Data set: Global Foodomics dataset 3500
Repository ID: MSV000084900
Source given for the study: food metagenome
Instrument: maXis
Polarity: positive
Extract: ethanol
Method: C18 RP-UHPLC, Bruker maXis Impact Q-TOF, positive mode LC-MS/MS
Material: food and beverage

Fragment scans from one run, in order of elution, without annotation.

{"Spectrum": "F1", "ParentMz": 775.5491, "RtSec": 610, "productMz": [115.0755, 117.0925, 157.1029, 157.1235, 175.1307, 184.0739, 185.0754, 186.1237, 233.1728, 331.2108, 341.3043, 371.2416, 389.2216, 389.2512, 445.2878, 447.2929, 448.3006, 505.3354, 506.3378, 561.3661, 563.3787, 591.5366, 605.5579, 621.4087, 631.5669, 632.5746, 633.4879, 633.5677, 679.4605, 680.4682, 715.4426, 737.5023, 738.5029, 772.0234, 772.5251, 773.0084], "y": [4, 7, 3, 4, 7, 100, 3, 5, 3, 3, 2, 3, 3, 7, 3, 12, 3, 7, 4, 2, 10, 4, 4, 4, 10, 6, 3, 5, 4, 3, 3, 6, 3, 6, 3, 3]}

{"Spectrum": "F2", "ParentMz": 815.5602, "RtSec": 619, "productMz": [184.0739, 185.0777, 385.2764, 386.2764, 671.5021, 673.5202, 674.5245, 813.6871, 815.5618], "y": [100, 6, 6, 2, 2, 13, 5, 3, 82]}

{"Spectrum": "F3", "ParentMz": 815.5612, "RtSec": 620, "productMz": [184.0736, 185.0770, 385.2735, 386.2806, 387.2869, 670.4923, 671.5038, 673.5213, 674.5242, 675.5291, 812.5107, 813.6837, 815.5613], "y": [82, 5, 5, 2, 4, 2, 3, 21, 8, 2, 2, 2, 100]}

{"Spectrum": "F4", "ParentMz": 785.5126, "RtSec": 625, "productMz": [95.0853, 109.1012, 117.0693, 119.0855, 123.1165, 133.1023, 184.0737, 185.0785, 245.2308, 337.2754, 354.2811, 385.2750, 647.5046, 648.5090, 649.5059, 785.5127], "y": [3, 4, 2, 3, 3, 3, 31, 4, 3, 4, 4, 8, 100, 35, 6, 44]}

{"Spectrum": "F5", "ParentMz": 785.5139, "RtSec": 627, "productMz": [95.0865, 109.1006, 117.0677, 119.0874, 123.1133, 131.0877, 147.1188, 159.1167, 161.1327, 184.0740, 185.0774, 201.1684, 245.2259, 263.2371, 306.2804, 337.2711, 354.2801, 385.2734, 417.2521, 475.2806, 533.3262, 547.4816, 645.4911, 647.5044, 648.5068, 649.4102, 649.5174, 707.4576, 743.4768, 762.4952, 763.0090, 764.0258, 782.5663, 783.5857, 785.5143], "y": [4, 2, 1, 1, 2, 1, 2, 1, 1, 38, 2, 1, 1, 2, 2, 4, 1, 10, 2, 3, 2, 2, 1, 60, 19, 2, 3, 2, 2, 2, 2, 1, 1, 2, 100]}

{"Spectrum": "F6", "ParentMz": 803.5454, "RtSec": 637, "productMz": [87.0443, 117.0890, 146.9814, 175.1321, 184.0729, 185.0758, 417.2473, 475.2897, 533.3344, 591.3729, 617.4719, 621.4865, 650.4109, 707.4644, 765.4987, 800.4932, 801.5083], "y": [7, 5, 4, 6, 100, 4, 14, 15, 8, 9, 4, 4, 4, 5, 5, 11, 4]}

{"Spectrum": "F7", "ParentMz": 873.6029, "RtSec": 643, "productMz": [184.0749, 621.4346, 873.6041], "y": [5, 2, 100]}

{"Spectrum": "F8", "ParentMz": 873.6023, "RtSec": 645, "productMz": [117.0917, 157.1038, 175.1342, 184.0766, 186.1241, 206.1408, 233.1752, 389.2482, 448.2928, 505.3412, 563.3854, 621.4221, 679.4540, 737.5074, 738.5093, 853.5892, 873.6038], "y": [1, 1, 1, 1, 1, 1, 1, 1, 1, 1, 1, 1, 1, 2, 1, 1, 100]}

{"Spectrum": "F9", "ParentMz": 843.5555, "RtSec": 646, "productMz": [87.0463, 117.0915, 184.0741, 200.1210, 203.1295, 258.1646, 287.1890, 417.2460, 475.2873, 476.2984, 533.3271, 534.3296, 591.3685, 649.4203, 699.5359, 700.5331, 701.5471, 703.5444, 707.4557, 765.4957, 820.5534, 823.5368, 841.5842, 843.5567], "y": [2, 1, 3, 1, 1, 1, 1, 3, 2, 2, 2, 1, 2, 2, 2, 2, 1, 1, 2, 1, 2, 2, 1, 100]}

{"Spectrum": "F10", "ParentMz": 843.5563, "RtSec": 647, "productMz": [87.0468, 157.1186, 184.0740, 200.1212, 258.1612, 341.1955, 417.2465, 475.2878, 533.3292, 534.3433, 591.3696, 649.4140, 699.5369, 700.5355, 707.4541, 765.4916, 820.5530, 823.5363, 841.0886, 841.5790, 843.5554], "y": [1, 1, 2, 2, 1, 1, 2, 1, 1, 1, 2, 1, 3, 1, 3, 2, 3, 1, 1, 1, 100]}

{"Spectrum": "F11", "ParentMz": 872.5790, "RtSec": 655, "productMz": [184.0732, 200.1188, 475.2928, 476.2965, 533.3341, 591.3743, 649.4138, 707.4510, 849.5759, 850.0782, 870.1078, 872.5800], "y": [1, 1, 2, 2, 3, 3, 2, 1, 1, 1, 2, 100]}

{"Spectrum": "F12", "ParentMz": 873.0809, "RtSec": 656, "productMz": [99.0800, 184.0775, 200.1190, 319.2169, 417.2485, 475.2917, 533.3275, 591.3701, 592.3774, 649.4189, 707.4566, 765.4949, 823.5537, 824.5604, 849.5805, 850.0788, 850.5833, 870.6191, 871.0839, 873.0784], "y": [1, 1, 2, 1, 1, 2, 1, 2, 1, 1, 2, 2, 2, 1, 1, 2, 1, 1, 1, 100]}

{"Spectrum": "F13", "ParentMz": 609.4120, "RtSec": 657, "productMz": [280.2650, 282.2744, 308.2983, 310.3183, 327.3410, 607.5249, 609.4146], "y": [4, 4, 3, 4, 3, 4, 100]}

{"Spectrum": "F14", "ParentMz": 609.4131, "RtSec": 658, "productMz": [310.3142, 380.2487, 409.2684, 447.2961, 563.3778, 563.5525, 606.4288, 607.5223, 609.4122], "y": [4, 2, 2, 3, 3, 2, 2, 2, 100]}

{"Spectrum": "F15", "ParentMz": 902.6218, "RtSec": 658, "productMz": [157.1235, 215.1455, 447.2951, 505.3310, 577.5183, 679.4628, 738.4992, 795.5596, 902.6236], "y": [1, 2, 1, 2, 1, 1, 2, 1, 100]}

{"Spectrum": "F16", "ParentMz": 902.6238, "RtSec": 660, "productMz": [99.0810, 115.0776, 157.1124, 175.1358, 389.2523, 447.2982, 505.3430, 563.3762, 564.3798, 577.5172, 621.4216, 677.4393, 679.4669, 680.4809, 737.5062, 795.5386, 900.6655, 902.6231], "y": [1, 1, 1, 1, 1, 1, 1, 2, 1, 1, 2, 1, 1, 1, 2, 1, 1, 100]}

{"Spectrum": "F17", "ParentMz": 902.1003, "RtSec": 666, "productMz": [99.0826, 157.1223, 203.1246, 229.1424, 417.2453, 475.2894, 533.3329, 577.5134, 591.3737, 649.4092, 707.4616, 765.4838, 823.5404, 878.5961, 881.5716, 899.6422, 902.0997], "y": [1, 1, 1, 1, 2, 3, 2, 1, 2, 2, 2, 1, 1, 1, 2, 2, 100]}

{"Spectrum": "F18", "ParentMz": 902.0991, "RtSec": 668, "productMz": [87.0455, 117.0935, 157.1274, 175.1375, 206.1363, 261.1728, 417.2486, 475.2898, 533.3344, 551.5094, 577.5182, 579.5313, 591.3731, 592.3731, 649.4126, 650.4214, 707.4571, 765.4991, 823.5313, 881.5853, 882.5860, 899.6146, 902.0999], "y": [1, 1, 1, 1, 1, 1, 2, 1, 3, 1, 1, 1, 2, 1, 1, 1, 2, 2, 1, 1, 1, 2, 100]}

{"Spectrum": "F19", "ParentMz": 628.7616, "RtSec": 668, "productMz": [458.1963, 513.2608, 625.3881, 628.7601], "y": [4, 5, 8, 100]}

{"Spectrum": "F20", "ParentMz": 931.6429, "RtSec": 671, "productMz": [135.1208, 447.2973, 577.5214, 578.5250, 579.5342, 580.5369, 603.5295, 604.5331, 605.5538, 606.5596, 621.4292, 653.4512, 737.5028, 911.6193, 931.6459], "y": [2, 2, 16, 9, 6, 2, 5, 2, 9, 3, 2, 1, 3, 2, 100]}

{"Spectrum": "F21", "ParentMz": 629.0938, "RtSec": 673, "productMz": [313.1990, 380.2484, 389.2523, 447.2863, 505.3375, 563.3746, 621.4290, 626.3912, 629.0940], "y": [1, 2, 2, 2, 2, 1, 2, 2, 100]}

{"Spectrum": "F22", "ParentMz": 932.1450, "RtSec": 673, "productMz": [447.2884, 505.3397, 563.3815, 577.5194, 578.5234, 579.5343, 580.5383, 603.5359, 604.5455, 605.5485, 606.5620, 607.5601, 679.4677, 737.4970, 930.6234, 932.1462], "y": [2, 2, 1, 13, 4, 8, 2, 4, 2, 6, 3, 2, 2, 1, 16, 100]}

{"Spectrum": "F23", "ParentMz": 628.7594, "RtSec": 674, "productMz": [99.0804, 389.2526, 429.2870, 438.2899, 447.2888, 467.8169, 505.3304, 625.2991, 625.3942, 628.7601], "y": [1, 2, 1, 2, 1, 2, 1, 2, 1, 100]}

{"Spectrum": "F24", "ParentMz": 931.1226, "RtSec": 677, "productMz": [99.0795, 157.1217, 200.1217, 417.2441, 447.2981, 475.2924, 533.3265, 563.3792, 577.5222, 578.5228, 579.5367, 580.5452, 591.3718, 603.5322, 604.5456, 605.5534, 606.5539, 607.5253, 650.4176, 707.4554, 708.4473, 765.5013, 823.5375, 928.1329, 928.6411, 931.1226], "y": [1, 2, 2, 1, 1, 3, 1, 1, 10, 5, 4, 1, 2, 4, 2, 4, 3, 1, 1, 1, 1, 1, 1, 1, 1, 100]}

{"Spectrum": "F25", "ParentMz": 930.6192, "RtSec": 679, "productMz": [87.0438, 200.1184, 203.1291, 229.1419, 261.1667, 265.2519, 389.2507, 417.2426, 475.2913, 533.3334, 551.5006, 577.5224, 578.5269, 579.5309, 580.5321, 591.3712, 603.5391, 604.5387, 605.5510, 606.5530, 649.4166, 707.4567, 737.4982, 765.4969, 766.4985, 823.5322, 881.5775, 928.1377, 930.6214], "y": [2, 1, 2, 1, 1, 1, 1, 1, 2, 1, 1, 9, 2, 5, 1, 2, 4, 2, 4, 2, 1, 2, 1, 2, 1, 2, 1, 1, 100]}

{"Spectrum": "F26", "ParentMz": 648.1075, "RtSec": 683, "productMz": [264.2705, 648.1085], "y": [3, 100]}

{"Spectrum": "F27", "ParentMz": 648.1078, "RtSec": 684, "productMz": [380.2395, 389.2512, 409.2599, 648.1073], "y": [2, 3, 2, 100]}

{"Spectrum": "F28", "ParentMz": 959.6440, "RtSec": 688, "productMz": [157.1239, 302.2092, 591.3726, 765.4926, 936.6458, 957.1660, 957.6512, 959.6436], "y": [3, 2, 2, 3, 2, 3, 4, 100]}

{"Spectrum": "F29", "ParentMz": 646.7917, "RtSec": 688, "productMz": [157.1067, 175.1292, 380.2522, 389.2572, 409.2615, 452.2859, 505.3407, 621.4173], "y": [47, 45, 47, 70, 83, 47, 100, 61]}

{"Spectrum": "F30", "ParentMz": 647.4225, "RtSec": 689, "productMz": [264.2740, 389.2312, 438.3021, 447.2889, 467.3097, 467.8109, 505.3348, 525.3737, 583.8940, 632.4249, 633.4214, 647.4257], "y": [5, 3, 4, 4, 4, 5, 3, 6, 4, 7, 4, 100]}

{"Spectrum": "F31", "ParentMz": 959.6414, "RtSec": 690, "productMz": [157.1246, 200.1243, 475.2921, 533.3287, 534.3449, 591.3671, 649.4216, 707.4597, 708.4609, 765.5121, 939.6339, 957.1583, 959.6415], "y": [2, 2, 2, 1, 1, 1, 2, 1, 2, 2, 1, 1, 100]}

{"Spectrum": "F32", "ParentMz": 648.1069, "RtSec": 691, "productMz": [409.2715, 438.2872, 447.2946, 452.2794, 563.3880, 621.4230, 632.0889, 632.4281, 648.1072], "y": [1, 1, 1, 1, 1, 1, 2, 1, 100]}

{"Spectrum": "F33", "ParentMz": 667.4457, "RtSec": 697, "productMz": [665.4360, 667.4517], "y": [4, 100]}

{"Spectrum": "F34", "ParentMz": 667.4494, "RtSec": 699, "productMz": [651.7756, 667.4525], "y": [3, 100]}

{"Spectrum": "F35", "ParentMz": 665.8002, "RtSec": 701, "productMz": [438.2870, 452.7811, 531.2065, 646.4203, 651.7682, 652.1149], "y": [63, 73, 70, 60, 100, 97]}

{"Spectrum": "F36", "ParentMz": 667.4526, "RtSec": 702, "productMz": [175.1301, 409.7675, 423.2633, 496.3365, 510.3239, 525.3514, 651.4315, 651.7777, 652.4338, 667.4539], "y": [1, 1, 1, 1, 1, 1, 1, 2, 1, 100]}

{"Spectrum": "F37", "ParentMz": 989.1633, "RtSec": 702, "productMz": [99.0831, 447.2893, 475.2865, 765.4876, 989.1661], "y": [2, 2, 3, 3, 100]}

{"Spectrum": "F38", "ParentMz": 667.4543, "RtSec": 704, "productMz": [175.1347, 389.2491, 409.2709, 423.2645, 423.7690, 467.3086, 496.3262, 563.3795, 621.4210, 651.4344, 651.7768, 665.5316, 667.4528], "y": [1, 1, 1, 1, 1, 1, 1, 1, 1, 2, 2, 1, 100]}

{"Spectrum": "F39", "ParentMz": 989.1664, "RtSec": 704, "productMz": [988.6635, 989.1661, 989.3687, 989.5455], "y": [99, 100, 2, 3]}

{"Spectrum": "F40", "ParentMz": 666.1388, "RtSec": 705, "productMz": [157.1051, 380.2436, 389.2547, 394.2412, 409.2754, 438.2858, 452.7900, 467.3190, 481.3139, 563.3765, 651.4374, 651.7656, 652.0903], "y": [52, 68, 57, 40, 47, 41, 41, 61, 55, 46, 100, 59, 40]}
